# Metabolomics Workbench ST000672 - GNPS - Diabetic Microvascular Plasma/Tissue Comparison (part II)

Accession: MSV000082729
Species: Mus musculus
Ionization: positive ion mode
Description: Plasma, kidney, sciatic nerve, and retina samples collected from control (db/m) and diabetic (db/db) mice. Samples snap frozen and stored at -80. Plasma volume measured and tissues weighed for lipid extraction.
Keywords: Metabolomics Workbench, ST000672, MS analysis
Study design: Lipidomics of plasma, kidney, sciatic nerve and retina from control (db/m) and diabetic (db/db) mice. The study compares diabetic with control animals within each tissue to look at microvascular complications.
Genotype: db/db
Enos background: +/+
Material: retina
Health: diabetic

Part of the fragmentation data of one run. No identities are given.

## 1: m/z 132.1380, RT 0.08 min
+++ 40-100%:
86.0937
++ 10-40%:
115.0814
+ 0-10%:
58.0649,72.0782,73.0372,74.0571,90.0882,100.1081,103.9501,114.1013,114.1215,115.1309

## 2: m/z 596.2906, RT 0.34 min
+++ 40-100%:
217.0973,433.1882,561.2290,579.2385
++ 10-40%:
155.0634,173.0729,345.1396,389.1635,451.1994
+ 0-10%:
111.0396,199.0870,235.1072,261.1211,323.1564,327.1300,363.1496,371.1511,516.2734,543.2202

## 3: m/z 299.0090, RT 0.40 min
+++ 40-100%:
135.0034,299.0105
++ 10-40%:
186.9997,217.0817,217.1080
+ 0-10%:
130.9427,140.1053,153.0164,199.1496,211.0583,217.0056,217.1255,225.1108,239.0231,239.0979,243.0618,245.1892,255.1412,258.0805,263.1689,281.1494,281.2176

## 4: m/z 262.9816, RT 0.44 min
+++ 40-100%:
262.9827
++ 10-40%:
101.0093,104.9933,143.0545,203.0756,203.1132
+ 0-10%:
82.9989,83.0081,86.0986,101.9721,125.0651,132.1392,143.0192,143.0277,154.1157,162.0033,166.0841,179.0472,180.9768,181.0186,203.0514,244.9306

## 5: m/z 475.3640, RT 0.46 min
+++ 40-100%:
88.1133,376.2585,475.3628
++ 10-40%:
89.1165
+ 0-10%:
88.0772,100.1131,293.1848,302.1878

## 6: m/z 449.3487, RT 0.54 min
+++ 40-100%:
449.3475
++ 10-40%:
74.0984,376.2596
+ 0-10%:
293.1859,302.1879,414.1801,432.1967

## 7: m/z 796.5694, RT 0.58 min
+++ 40-100%:
409.1626,410.1659,421.3175
++ 10-40%:
376.2593
+ 0-10%:
796.5659

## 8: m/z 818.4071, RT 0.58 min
+++ 40-100%:
415.2110,432.2379
++ 10-40%:
119.0866,387.1815,404.2068,818.4067
+ 0-10%:
135.0824,267.1222,281.1407,801.4231

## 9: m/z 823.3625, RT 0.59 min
+++ 40-100%:
437.1938
++ 10-40%:
409.1627,823.3643

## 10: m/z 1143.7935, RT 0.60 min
+++ 40-100%:
376.2597,393.2862,768.5366
++ 10-40%:
751.5101,1143.7861

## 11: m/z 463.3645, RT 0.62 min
+++ 40-100%:
88.1140,463.3639
++ 10-40%:
376.2606

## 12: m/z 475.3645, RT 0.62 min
+++ 40-100%:
376.2600,475.3642
+ 0-10%:
88.1140,100.1136,293.1837,302.1877,415.2099,416.2150

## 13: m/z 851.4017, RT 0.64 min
+++ 40-100%:
437.1930
++ 10-40%:
475.3638,476.3667,851.3925

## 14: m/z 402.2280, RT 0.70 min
+++ 40-100%:
88.1141,402.2269
+ 0-10%:
88.0736,256.9628,367.2860,385.1869

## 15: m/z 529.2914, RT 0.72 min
+++ 40-100%:
529.2923
++ 10-40%:
100.1141,115.0905,135.0843,340.1815,351.1261,416.2123,450.8519,469.1730,469.2509
+ 0-10%:
88.1128,114.0637,119.0885,143.1276,469.1439

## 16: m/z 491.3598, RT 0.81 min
+++ 40-100%:
392.2544,491.3600
++ 10-40%:
308.1955,374.2431
+ 0-10%:
59.0627,100.1128,102.1283,207.1143,224.1404,351.1292,413.1909,430.8847,431.2235

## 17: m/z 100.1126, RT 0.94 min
+++ 40-100%:
55.0573,83.0874,100.1147
+ 0-10%:
53.0415,58.0700

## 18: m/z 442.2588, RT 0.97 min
+++ 40-100%:
88.1139,100.1140
++ 10-40%:
59.0630,102.0874,102.1279,182.9702,272.2617,321.1373,424.2442,425.2303,425.2754,425.3322
+ 0-10%:
55.0569,83.0881,131.0848,180.9796,182.9855,200.9951,230.2507,259.9800,263.1254,425.2632

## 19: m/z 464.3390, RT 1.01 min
+++ 40-100%:
88.1131
++ 10-40%:
89.1179,171.1402
+ 0-10%:
223.0677,332.1593,429.0880,447.1777

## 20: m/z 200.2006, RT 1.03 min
+++ 40-100%:
98.9763,200.2015
++ 10-40%:
140.0024,159.0328
+ 0-10%:
54.9888,56.9672,71.9525,99.0171,99.9674,102.0943,158.9964

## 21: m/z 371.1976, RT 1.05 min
+++ 40-100%:
59.0632,371.1938
++ 10-40%:
88.1145,268.2661
+ 0-10%:
89.1170,129.0528,137.1029,147.0603,188.9615,289.9756,326.2588,336.2926,336.3418

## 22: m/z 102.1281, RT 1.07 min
+++ 40-100%:
60.0478,102.1294
++ 10-40%:
60.0847
+ 0-10%:
58.0681,74.0971

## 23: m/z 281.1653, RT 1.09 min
+++ 40-100%:
149.0231,150.0271,151.0285
++ 10-40%:
207.0921,281.1657
+ 0-10%:
57.0715,57.0795,65.0434,84.0816,98.9749,121.0281,122.0361,123.0345,159.0305,161.0303,197.1014,198.1233,206.0922

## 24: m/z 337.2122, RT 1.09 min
+++ 40-100%:
59.0617,337.2150
++ 10-40%:
216.9387
+ 0-10%:
191.1487,217.0378,238.1547,254.1100,254.1564,256.9669,279.0885,319.2467

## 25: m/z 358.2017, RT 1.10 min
+++ 40-100%:
256.9622,341.0934
++ 10-40%:
358.2025
+ 0-10%:
59.0644,88.1129,91.0536,98.9721,152.0614,196.9201,229.0391,247.0512,265.0603,274.9872,298.1722,309.2515,313.1433,322.2421,339.8456,341.1330

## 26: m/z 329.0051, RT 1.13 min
+++ 40-100%:
98.9864,252.9931
++ 10-40%:
162.9308,174.9860,174.9939,175.0033,176.9921,250.9971,311.2484,312.1835
+ 0-10%:
80.9753,251.0158,270.1371,312.1262,312.3145

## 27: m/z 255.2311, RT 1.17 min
+++ 40-100%:
255.2312
++ 10-40%:
84.0863,88.1125,93.0744,112.0420,127.0871,187.1454,195.0065,213.0883,213.1619,237.2112,238.1559
+ 0-10%:
84.0768,88.1194,98.9841,109.0791,126.1058,136.0673,149.1319,156.0928,176.9523,237.1769

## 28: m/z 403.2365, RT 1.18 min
+++ 40-100%:
403.2358
++ 10-40%:
59.0635,88.1145,238.9161,280.9279,280.9480,342.9636,343.0773
+ 0-10%:
132.1378,194.9257

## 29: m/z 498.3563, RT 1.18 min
+++ 40-100%:
399.2515,498.3540
++ 10-40%:
100.1125,199.0729,299.1620
+ 0-10%:
88.1115,101.0981,143.0083,282.0490,344.9477,372.9499,372.9707,377.3270,385.0012,399.2822,480.1261,481.3686

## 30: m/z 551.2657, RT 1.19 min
+++ 40-100%:
551.2677
++ 10-40%:
534.2556
+ 0-10%:
59.0632,119.0838,119.0915,120.0837,211.0981,265.1004,272.2533,273.1685,273.2617,370.8288,400.1769,400.1858,435.3117,491.0615
